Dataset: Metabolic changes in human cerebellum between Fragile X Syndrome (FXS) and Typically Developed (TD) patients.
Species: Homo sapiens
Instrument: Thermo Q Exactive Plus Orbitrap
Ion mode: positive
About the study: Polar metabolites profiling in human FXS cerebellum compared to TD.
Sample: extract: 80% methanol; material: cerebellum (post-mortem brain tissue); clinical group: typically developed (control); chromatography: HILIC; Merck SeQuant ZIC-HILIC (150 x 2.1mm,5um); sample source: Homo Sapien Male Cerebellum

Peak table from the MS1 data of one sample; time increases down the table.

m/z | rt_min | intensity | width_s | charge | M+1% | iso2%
296.124 | 6.38 | 5.0e4 | 28 | - | - | -
162.907 | 6.38 | 4.7e4 | 81 | - | - | -
280.150 | 6.38 | 4.5e4 | 10 | - | - | -
373.160 | 6.38 | 4.1e4 | 9 | - | - | -
140.082 | 6.38 | 3.0e4 | 26 | - | - | -
242.175 | 6.38 | 2.3e4 | 16 | - | - | -
149.096 | 6.38 | 2.2e4 | 12 | - | - | -
198.099 | 6.40 | 1.3e5 | 13 | - | - | -
197.005 | 6.40 | 9.2e4 | 13 | - | - | -
215.094 | 6.40 | 6.7e4 | 53 | - | - | -
239.106 | 6.40 | 4.6e4 | 53 | - | - | -
223.119 | 6.40 | 4.1e4 | 20 | - | - | -
122.078 | 6.40 | 4.0e4 | 20 | - | - | -
178.107 | 6.40 | 3.7e4 | 23 | - | - | -
291.013 | 6.40 | 3.0e4 | 7 | - | - | -
132.150 | 6.40 | 2.6e4 | 9 | - | - | -
158.992 | 6.40 | 2.3e4 | 32 | - | - | -
252.049 | 6.43 | 1.9e5 | 45 | - | - | -
153.041 | 6.43 | 1.1e5 | 13 | - | - | -
213.094 | 6.43 | 9.2e4 | 94 | - | - | -
479.089 | 6.43 | 5.7e4 | 9 | - | - | -
266.013 | 6.43 | 4.8e4 | 90 | - | - | -
212.978 | 6.43 | 4.4e4 | 12 | - | - | -
118.099 | 6.43 | 4.0e4 | 7 | - | - | -
189.112 | 6.43 | 3.9e4 | 19 | - | - | -
216.080 | 6.43 | 3.1e4 | 22 | - | - | -
392.287 | 6.43 | 2.8e4 | 12 | - | - | -
190.997 | 6.45 | 1.9e5 | 12 | - | - | -
313.067 | 6.45 | 1.5e5 | 12 | - | - | -
478.196 | 6.45 | 1.5e5 | 13 | - | - | -
214.099 | 6.45 | 1.4e5 | 63 | - | - | -
257.074 | 6.45 | 1.0e5 | 13 | - | - | -
293.080 | 6.45 | 9.9e4 | 12 | - | - | -
273.048 | 6.45 | 9.1e4 | 10 | - | - | -
216.123 | 6.45 | 8.5e4 | 19 | - | - | -
175.002 | 6.45 | 7.8e4 | 13 | - | - | -
124.087 | 6.45 | 7.5e4 | 38 | - | - | -
268.127 | 6.45 | 5.8e4 | 18 | - | - | -
156.007 | 6.45 | 3.9e4 | 22 | - | - | -
461.138 | 6.45 | 3.3e4 | 19 | - | - | -
216.030 | 6.45 | 3.1e4 | 20 | - | - | -
523.254 | 6.45 | 3.0e4 | 13 | - | - | -
369.428 | 6.45 | 2.7e4 | 9 | - | - | -
260.053 | 6.47 | 3.5e5 | 17 | 1 | 8 | 11
119.083 | 6.47 | 1.7e5 | 10 | - | - | -
258.054 | 6.47 | 1.5e5 | 13 | - | - | -
162.050 | 6.47 | 1.4e5 | 13 | - | - | -
171.033 | 6.47 | 9.5e4 | 15 | - | - | -
171.096 | 6.47 | 6.5e4 | 9 | - | - | -
251.069 | 6.47 | 6.2e4 | 13 | - | - | -
315.062 | 6.47 | 5.9e4 | 10 | - | - | -
144.102 | 6.47 | 5.7e4 | 28 | - | - | -
488.394 | 6.47 | 4.8e4 | 10 | - | - | -
314.171 | 6.47 | 4.2e4 | 25 | - | - | -
198.124 | 6.47 | 4.0e4 | 17 | - | - | -
156.077 | 6.47 | 3.8e4 | 31 | - | - | -
166.072 | 6.47 | 3.7e4 | 15 | - | - | -
353.207 | 6.47 | 3.1e4 | 35 | - | - | -
113.104 | 6.47 | 3.1e4 | 13 | - | - | -
335.164 | 6.47 | 3.0e4 | 15 | - | - | -
215.032 | 6.47 | 2.7e4 | 12 | - | - | -
190.050 | 6.47 | 2.6e4 | 13 | - | - | -
129.066 | 6.47 | 2.6e4 | 13 | - | - | -
297.242 | 6.47 | 2.5e4 | 25 | - | - | -
100.114 | 6.47 | 2.4e4 | 17 | - | - | -
238.074 | 6.50 | 2.6e5 | 12 | - | - | -
291.085 | 6.50 | 2.3e5 | 12 | - | - | -
160.108 | 6.50 | 1.5e5 | 48 | - | - | -
221.113 | 6.50 | 1.4e5 | 30 | - | - | -
175.071 | 6.50 | 1.2e5 | 12 | - | - | -
158.045 | 6.50 | 8.2e4 | 10 | - | - | -
213.085 | 6.50 | 7.2e4 | 20 | - | - | -
83.086 | 6.50 | 6.6e4 | 31 | - | - | -
408.164 | 6.50 | 5.2e4 | 9 | - | - | -
212.081 | 6.50 | 4.9e4 | 12 | - | - | -
109.076 | 6.50 | 4.4e4 | 48 | - | - | -
169.134 | 6.50 | 4.4e4 | 31 | - | - | -
73.078 | 6.50 | 4.4e4 | 10 | - | - | -
193.095 | 6.50 | 4.4e4 | 19 | - | - | -
524.155 | 6.50 | 3.6e4 | 7 | - | - | -
243.095 | 6.50 | 3.4e4 | 10 | - | - | -
160.116 | 6.50 | 3.3e4 | 6 | - | - | -
356.218 | 6.50 | 3.2e4 | 6 | - | - | -
134.118 | 6.50 | 3.0e4 | 38 | - | - | -
252.144 | 6.50 | 3.0e4 | 26 | - | - | -
228.117 | 6.50 | 2.9e4 | 23 | - | - | -
172.156 | 6.50 | 2.4e4 | 15 | - | - | -
295.079 | 6.50 | 2.4e4 | 6 | - | - | -
199.176 | 6.50 | 2.2e4 | 12 | - | - | -
92.037 | 6.52 | 3.4e5 | 9 | - | - | -
257.124 | 6.52 | 3.2e5 | 17 | - | - | -
217.154 | 6.52 | 5.8e4 | 13 | - | - | -
257.057 | 6.52 | 5.7e4 | 13 | - | - | -
160.133 | 6.52 | 4.4e4 | 17 | - | - | -
101.060 | 6.52 | 4.3e4 | 89 | - | - | -
232.059 | 6.52 | 4.3e4 | 10 | - | - | -
255.155 | 6.52 | 3.7e4 | 15 | - | - | -
202.108 | 6.52 | 3.7e4 | 44 | - | - | -
147.047 | 6.55 | 9.3e4 | 12 | - | - | -
332.193 | 6.55 | 9.0e4 | 16 | - | - | -
164.074 | 6.55 | 8.1e4 | 12 | - | - | -
314.269 | 6.55 | 5.2e4 | 84 | - | - | -
428.206 | 6.55 | 4.9e4 | 9 | - | - | -
203.103 | 6.55 | 4.3e4 | 31 | - | - | -
176.992 | 6.55 | 4.3e4 | 9 | - | - | -
114.980 | 6.55 | 3.5e4 | 16 | - | - | -
221.074 | 6.55 | 3.3e4 | 17 | - | - | -
150.027 | 6.55 | 3.0e4 | 15 | - | - | -
237.164 | 6.55 | 2.7e4 | 7 | - | - | -
300.195 | 6.55 | 2.6e4 | 13 | - | - | -
244.094 | 6.57 | 1.0e5 | 10 | - | - | -
212.106 | 6.57 | 9.8e4 | 50 | - | - | -
306.081 | 6.57 | 8.8e4 | 16 | - | - | -
155.010 | 6.57 | 8.3e4 | 12 | - | - | -
234.097 | 6.57 | 4.7e4 | 9 | - | - | -
198.974 | 6.57 | 3.8e4 | 12 | - | - | -
550.628 | 6.57 | 3.3e4 | 7 | - | - | -
228.123 | 6.57 | 3.1e4 | 45 | - | - | -
114.105 | 6.57 | 2.9e4 | 9 | - | - | -
246.108 | 6.60 | 2.8e5 | 16 | 1 | 12 | -
146.081 | 6.60 | 2.3e5 | 23 | - | - | -
187.071 | 6.60 | 5.1e4 | 10 | - | - | -
110.060 | 6.60 | 4.0e4 | 79 | - | - | -
142.086 | 6.60 | 4.0e4 | 50 | - | - | -
304.175 | 6.60 | 3.9e4 | 34 | - | - | -
98.985 | 6.60 | 3.9e4 | 25 | - | - | -
182.190 | 6.60 | 2.9e4 | 7 | - | - | -
270.145 | 6.62 | 2.3e5 | 20 | - | - | -
284.099 | 6.62 | 2.2e5 | 13 | - | - | -
319.113 | 6.62 | 5.4e4 | 13 | - | - | -
136.112 | 6.62 | 3.8e4 | 29 | - | - | -
144.927 | 6.62 | 3.2e4 | 7 | - | - | -
289.176 | 6.62 | 2.3e4 | 7 | - | - | -
140.082 | 6.64 | 3.8e4 | 10 | - | - | -
117.068 | 6.67 | 3.1e5 | 10 | 1 | 13 | -
322.055 | 6.67 | 1.3e5 | 16 | - | - | -
141.114 | 6.67 | 7.2e4 | 81 | - | - | -
786.163 | 6.67 | 5.8e4 | 12 | - | - | -
709.490 | 6.69 | 6.5e4 | 7 | - | - | -
95.086 | 6.69 | 4.2e4 | 50 | - | - | -
159.989 | 6.69 | 2.9e4 | 7 | - | - | -
120.102 | 6.72 | 6.5e4 | 23 | - | - | -
175.131 | 6.72 | 4.1e4 | 146 | - | - | -
160.034 | 6.74 | 1.3e5 | 14 | - | - | -
146.092 | 6.74 | 9.7e4 | 12 | - | - | -
309.035 | 6.74 | 9.3e4 | 12 | - | - | -
287.053 | 6.74 | 7.0e4 | 13 | - | - | -
219.080 | 6.74 | 6.0e4 | 16 | - | - | -
89.071 | 6.74 | 5.8e4 | 44 | - | - | -
169.017 | 6.76 | 1.7e5 | 16 | - | - | -
232.169 | 6.76 | 5.5e4 | 45 | - | - | -
311.031 | 6.76 | 5.2e4 | 10 | - | - | -
256.039 | 6.76 | 5.0e4 | 10 | - | - | -
381.079 | 6.76 | 3.6e4 | 23 | - | - | -
116.079 | 6.79 | 2.9e5 | 12 | - | - | -
116.111 | 6.79 | 2.7e5 | 13 | - | - | -
176.128 | 6.79 | 1.9e5 | 14 | - | - | -
231.134 | 6.79 | 1.6e5 | 12 | - | - | -
138.053 | 6.79 | 1.6e5 | 10 | - | - | -
254.043 | 6.79 | 1.1e5 | 16 | - | - | -
215.139 | 6.79 | 1.1e5 | 13 | - | - | -
154.026 | 6.79 | 1.1e5 | 13 | - | - | -
172.170 | 6.79 | 6.7e4 | 28 | - | - | -
206.067 | 6.79 | 3.8e4 | 83 | - | - | -
116.029 | 6.81 | 2.5e5 | 13 | - | - | -
198.089 | 6.81 | 1.9e5 | 12 | - | - | -
98.060 | 6.81 | 1.3e5 | 7 | - | - | -
375.045 | 6.81 | 8.5e4 | 9 | - | - | -
220.133 | 6.81 | 6.7e4 | 82 | - | - | -
242.158 | 6.81 | 6.6e4 | 17 | - | - | -
132.981 | 6.81 | 6.6e4 | 30 | - | - | -
113.060 | 6.81 | 6.3e4 | 42 | - | - | -
212.109 | 6.81 | 6.2e4 | 42 | - | - | -
205.085 | 6.81 | 6.1e4 | 13 | - | - | -
255.155 | 6.81 | 6.0e4 | 20 | - | - | -
193.095 | 6.81 | 5.7e4 | 12 | - | - | -
398.264 | 6.81 | 5.0e4 | 22 | - | - | -
107.049 | 6.81 | 4.6e4 | 17 | - | - | -
171.100 | 6.81 | 3.8e4 | 20 | - | - | -
147.076 | 6.84 | 2.0e5 | 19 | - | - | -
172.133 | 6.84 | 1.7e5 | 13 | - | - | -
171.096 | 6.84 | 9.5e4 | 12 | - | - | -
353.064 | 6.84 | 8.8e4 | 10 | - | - | -
209.069 | 6.84 | 6.1e4 | 41 | - | - | -
269.111 | 6.84 | 6.1e4 | 20 | - | - | -
146.027 | 6.84 | 5.2e4 | 17 | - | - | -
251.048 | 6.84 | 4.3e4 | 12 | - | - | -
89.080 | 6.86 | 2.9e5 | 142 | - | - | -
227.079 | 6.86 | 2.7e5 | 10 | - | - | -
88.022 | 6.86 | 2.4e5 | 80 | - | - | -
116.058 | 6.86 | 2.1e5 | 6 | - | - | -
95.050 | 6.86 | 2.1e5 | 14 | - | - | -
251.054 | 6.86 | 1.8e5 | 44 | - | - | -
320.054 | 6.86 | 1.4e5 | 15 | - | - | -
160.097 | 6.86 | 1.3e5 | 16 | - | - | -
300.203 | 6.86 | 1.1e5 | 14 | - | - | -
233.149 | 6.86 | 1.0e5 | 13 | - | - | -
126.092 | 6.86 | 9.9e4 | 17 | - | - | -
281.113 | 6.86 | 9.7e4 | 17 | - | - | -
242.019 | 6.86 | 7.3e4 | 14 | - | - | -
204.123 | 6.86 | 4.6e4 | 17 | - | - | -
91.055 | 6.88 | 3.6e5 | 12 | - | - | -
118.065 | 6.88 | 1.8e5 | 16 | - | - | -
116.085 | 6.88 | 1.5e5 | 7 | - | - | -
223.108 | 6.88 | 6.9e4 | 12 | - | - | -
224.113 | 6.88 | 6.3e4 | 20 | - | - | -
183.160 | 6.88 | 6.2e4 | 28 | - | - | -
137.060 | 6.88 | 5.7e4 | 9 | - | - | -
461.138 | 6.88 | 5.4e4 | 14 | - | - | -
109.076 | 6.88 | 5.4e4 | 10 | - | - | -
176.092 | 6.88 | 4.7e4 | 17 | - | - | -
226.045 | 6.91 | 2.2e5 | 13 | - | - | -
84.081 | 6.91 | 1.8e5 | 14 | - | - | -
256.069 | 6.91 | 1.7e5 | 12 | - | - | -
121.065 | 6.91 | 9.7e4 | 14 | - | - | -
279.027 | 6.91 | 9.1e4 | 12 | - | - | -
283.126 | 6.91 | 6.2e4 | 12 | - | - | -
161.111 | 6.91 | 4.8e4 | 32 | - | - | -
158.081 | 6.91 | 4.5e4 | 19 | - | - | -
114.055 | 6.91 | 4.3e4 | 15 | - | - | -
194.118 | 6.93 | 3.3e5 | 78 | - | - | -
224.128 | 6.93 | 1.2e5 | 154 | - | - | -
445.164 | 6.93 | 9.2e4 | 25 | - | - | -
199.069 | 6.93 | 9.1e4 | 22 | - | - | -
243.134 | 6.93 | 8.2e4 | 15 | - | - | -
235.028 | 6.93 | 7.5e4 | 10 | - | - | -
250.022 | 6.93 | 5.8e4 | 10 | - | - | -
152.071 | 6.93 | 5.5e4 | 42 | - | - | -
193.134 | 6.93 | 5.2e4 | 57 | - | - | -
441.057 | 6.93 | 5.0e4 | 6 | - | - | -
341.182 | 6.93 | 4.7e4 | 16 | - | - | -
281.023 | 6.93 | 4.4e4 | 7 | - | - | -
161.096 | 6.93 | 3.9e4 | 57 | - | - | -
158.118 | 6.93 | 3.1e4 | 13 | - | - | -
172.112 | 6.93 | 3.0e4 | 9 | - | - | -
91.095 | 6.93 | 2.7e4 | 12 | - | - | -
240.095 | 6.96 | 2.0e5 | 15 | - | - | -
175.058 | 6.96 | 4.6e4 | 7 | - | - | -
268.069 | 6.96 | 3.7e4 | 9 | - | - | -
208.133 | 6.96 | 3.6e4 | 13 | - | - | -
531.407 | 6.96 | 3.6e4 | 9 | - | - | -
105.045 | 6.96 | 3.2e4 | 19 | - | - | -
353.207 | 6.96 | 3.2e4 | 20 | - | - | -
180.067 | 6.96 | 2.7e4 | 12 | - | - | -
178.090 | 6.96 | 2.7e4 | 13 | - | - | -
261.144 | 6.98 | 3.3e5 | 22 | - | - | -
290.160 | 6.98 | 3.2e5 | 13 | 1 | 16 | -
319.113 | 6.98 | 2.3e5 | 12 | - | - | -
224.059 | 6.98 | 1.8e5 | 13 | - | - | -
364.171 | 6.98 | 7.7e4 | 9 | - | - | -
532.439 | 6.98 | 6.3e4 | 51 | - | - | -
219.134 | 6.98 | 5.3e4 | 10 | - | - | -
231.111 | 6.98 | 2.7e4 | 15 | - | - | -
230.113 | 7.01 | 1.8e5 | 16 | - | - | -
153.041 | 7.01 | 1.1e5 | 10 | - | - | -
307.065 | 7.01 | 5.1e4 | 13 | - | - | -
323.039 | 7.01 | 5.1e4 | 7 | - | - | -
150.027 | 7.01 | 4.1e4 | 57 | - | - | -
235.129 | 7.01 | 3.8e4 | 10 | - | - | -
98.985 | 7.01 | 2.5e4 | 7 | - | - | -
285.083 | 7.03 | 1.0e5 | 12 | - | - | -
262.128 | 7.03 | 9.7e4 | 20 | - | - | -
143.082 | 7.03 | 7.7e4 | 19 | - | - | -
194.102 | 7.03 | 4.0e4 | 17 | - | - | -
172.146 | 7.03 | 3.5e4 | 50 | - | - | -
304.175 | 7.03 | 3.2e4 | 9 | - | - | -
270.670 | 7.03 | 2.5e4 | 7 | - | - | -
419.097 | 7.03 | 2.2e4 | 9 | - | - | -
330.141 | 7.05 | 7.0e4 | 12 | - | - | -
201.087 | 7.05 | 6.7e4 | 20 | - | - | -
124.086 | 7.05 | 4.6e4 | 42 | - | - | -
212.081 | 7.05 | 4.1e4 | 16 | - | - | -
262.148 | 7.05 | 3.9e4 | 16 | - | - | -
241.180 | 7.05 | 3.8e4 | 58 | - | - | -
222.962 | 7.05 | 3.8e4 | 10 | - | - | -
241.118 | 7.05 | 3.7e4 | 9 | - | - | -
130.050 | 7.05 | 3.3e4 | 19 | - | - | -
313.176 | 7.05 | 3.2e4 | 12 | - | - | -
307.948 | 7.05 | 2.9e4 | 15 | - | - | -
274.140 | 7.05 | 2.0e4 | 6 | - | - | -
177.087 | 7.08 | 3.6e5 | 28 | - | - | -
161.092 | 7.08 | 1.6e5 | 12 | - | - | -
128.954 | 7.08 | 1.0e5 | 28 | - | - | -
74.099 | 7.08 | 6.1e4 | 10 | - | - | -
182.104 | 7.08 | 5.0e4 | 19 | - | - | -
122.078 | 7.08 | 4.0e4 | 10 | - | - | -
222.097 | 7.10 | 2.1e5 | 19 | - | - | -
138.055 | 7.10 | 1.4e5 | 19 | - | - | -
212.105 | 7.10 | 9.3e4 | 48 | - | - | -
144.066 | 7.10 | 9.0e4 | 19 | - | - | -
212.087 | 7.10 | 8.7e4 | 16 | - | - | -
190.144 | 7.10 | 6.4e4 | 7 | - | - | -
115.087 | 7.10 | 3.8e4 | 58 | - | - | -
256.916 | 7.10 | 3.6e4 | 25 | - | - | -
168.066 | 7.10 | 3.5e4 | 20 | - | - | -
136.087 | 7.10 | 3.0e4 | 12 | - | - | -
309.041 | 7.10 | 2.9e4 | 15 | - | - | -
100.051 | 7.10 | 2.9e4 | 9 | - | - | -
78.956 | 7.10 | 2.7e4 | 26 | - | - | -
186.185 | 7.10 | 2.5e4 | 12 | - | - | -
294.227 | 7.10 | 2.3e4 | 12 | - | - | -
115.964 | 7.13 | 3.0e5 | 44 | - | - | -
339.264 | 7.13 | 1.9e5 | 64 | - | - | -
186.076 | 7.13 | 1.8e5 | 17 | - | - | -
180.102 | 7.13 | 1.0e5 | 25 | - | - | -
144.927 | 7.13 | 1.0e5 | 28 | - | - | -
164.067 | 7.13 | 9.3e4 | 83 | - | - | -
253.129 | 7.13 | 8.3e4 | 20 | - | - | -
270.169 | 7.13 | 7.5e4 | 19 | - | - | -
200.103 | 7.13 | 5.0e4 | 20 | - | - | -
138.049 | 7.13 | 4.9e4 | 39 | - | - | -
709.490 | 7.13 | 4.3e4 | 58 | - | - | -
371.113 | 7.13 | 3.9e4 | 12 | - | - | -
576.465 | 7.13 | 3.6e4 | 15 | - | - | -
159.987 | 7.13 | 3.0e4 | 12 | - | - | -
107.967 | 7.13 | 2.9e4 | 19 | - | - | -
98.060 | 7.13 | 2.5e4 | 9 | - | - | -
284.135 | 7.15 | 1.2e5 | 23 | - | - | -
200.013 | 7.15 | 5.1e4 | 98 | - | - | -
112.018 | 7.15 | 4.7e4 | 51 | - | - | -
159.988 | 7.15 | 4.6e4 | 23 | - | - | -
198.112 | 7.15 | 4.0e4 | 15 | - | - | -
261.090 | 7.15 | 3.9e4 | 10 | - | - | -
300.195 | 7.15 | 3.3e4 | 13 | - | - | -
137.025 | 7.15 | 3.1e4 | 12 | - | - | -
217.154 | 7.18 | 2.9e5 | 12 | - | - | -
207.098 | 7.18 | 2.3e5 | 26 | - | - | -
117.960 | 7.18 | 1.2e5 | 45 | - | - | -
201.123 | 7.18 | 1.2e5 | 15 | - | - | -
234.650 | 7.18 | 5.7e4 | 22 | - | - | -
685.202 | 7.18 | 4.7e4 | 12 | - | - | -
128.107 | 7.18 | 4.6e4 | 57 | - | - | -
110.060 | 7.18 | 4.0e4 | 58 | - | - | -
234.185 | 7.18 | 3.7e4 | 22 | - | - | -
84.045 | 7.18 | 3.5e4 | 26 | - | - | -
221.074 | 7.18 | 3.4e4 | 33 | - | - | -
154.087 | 7.18 | 3.3e4 | 53 | - | - | -
209.154 | 7.18 | 3.0e4 | 13 | - | - | -
200.165 | 7.18 | 2.8e4 | 25 | - | - | -
119.126 | 7.18 | 2.8e4 | 13 | - | - | -
103.039 | 7.20 | 1.1e5 | 12 | - | - | -
116.107 | 7.20 | 1.1e5 | 66 | - | - | -
429.279 | 7.20 | 6.1e4 | 58 | - | - | -
150.991 | 7.20 | 4.8e4 | 16 | - | - | -
304.198 | 7.20 | 4.6e4 | 15 | - | - | -
399.250 | 7.20 | 4.0e4 | 44 | - | - | -
126.055 | 7.20 | 3.8e4 | 17 | - | - | -
180.159 | 7.20 | 3.7e4 | 51 | - | - | -
150.092 | 7.20 | 3.4e4 | 35 | - | - | -
154.123 | 7.20 | 3.4e4 | 7 | - | - | -
536.165 | 7.20 | 3.0e4 | 34 | - | - | -
153.091 | 7.20 | 2.7e4 | 16 | - | - | -
294.207 | 7.20 | 2.5e4 | 39 | - | - | -
102.092 | 7.22 | 3.5e5 | 13 | - | - | -
248.124 | 7.22 | 3.5e5 | 23 | - | - | -
198.017 | 7.22 | 1.6e5 | 58 | - | - | -
124.087 | 7.22 | 8.3e4 | 36 | - | - | -
373.322 | 7.22 | 7.6e4 | 156 | - | - | -
181.008 | 7.22 | 4.8e4 | 9 | - | - | -
208.170 | 7.22 | 4.7e4 | 60 | - | - | -
160.901 | 7.22 | 4.5e4 | 32 | - | - | -
101.060 | 7.22 | 4.5e4 | 57 | - | - | -
142.086 | 7.22 | 4.4e4 | 57 | - | - | -
124.041 | 7.22 | 4.1e4 | 17 | - | - | -
156.994 | 7.22 | 4.1e4 | 10 | - | - | -
89.060 | 7.22 | 3.6e4 | 58 | - | - | -
172.112 | 7.22 | 3.6e4 | 20 | - | - | -
247.140 | 7.22 | 3.4e4 | 13 | - | - | -
561.474 | 7.22 | 3.3e4 | 41 | - | - | -
392.287 | 7.22 | 3.0e4 | 42 | - | - | -
114.980 | 7.22 | 2.9e4 | 33 | - | - | -
127.087 | 7.25 | 6.4e4 | 63 | - | - | -
142.098 | 7.25 | 4.2e4 | 16 | - | - | -
126.066 | 7.25 | 3.0e4 | 28 | - | - | -
82.066 | 7.25 | 2.5e4 | 15 | - | - | -
144.102 | 7.27 | 1.2e5 | 12 | - | - | -
129.066 | 7.27 | 1.0e5 | 17 | - | - | -
407.110 | 7.27 | 8.2e4 | 9 | - | - | -
365.174 | 7.27 | 8.2e4 | 17 | - | - | -
266.111 | 7.27 | 4.1e4 | 7 | - | - | -
145.097 | 7.27 | 4.1e4 | 38 | - | - | -
195.074 | 7.27 | 4.0e4 | 13 | - | - | -
760.220 | 7.27 | 3.4e4 | 34 | - | - | -
175.108 | 7.30 | 1.3e5 | 12 | - | - | -
160.984 | 7.30 | 1.2e5 | 36 | - | - | -
384.179 | 7.30 | 1.2e5 | 13 | - | - | -
176.128 | 7.30 | 8.0e4 | 12 | - | - | -
270.106 | 7.30 | 5.0e4 | 17 | - | - | -
133.134 | 7.30 | 4.9e4 | 33 | - | - | -
99.092 | 7.30 | 4.6e4 | 58 | - | - | -
314.269 | 7.30 | 4.5e4 | 61 | - | - | -
125.038 | 7.30 | 4.2e4 | 36 | - | - | -
169.134 | 7.30 | 4.0e4 | 61 | - | - | -
106.053 | 7.30 | 2.6e4 | 19 | - | - | -
112.100 | 7.30 | 1.9e4 | 10 | - | - | -
340.267 | 7.32 | 4.7e4 | 58 | - | - | -
178.108 | 7.32 | 4.6e4 | 28 | - | - | -
149.027 | 7.32 | 4.1e4 | 6 | - | - | -
222.962 | 7.32 | 3.7e4 | 7 | - | - | -
158.118 | 7.32 | 3.6e4 | 37 | - | - | -
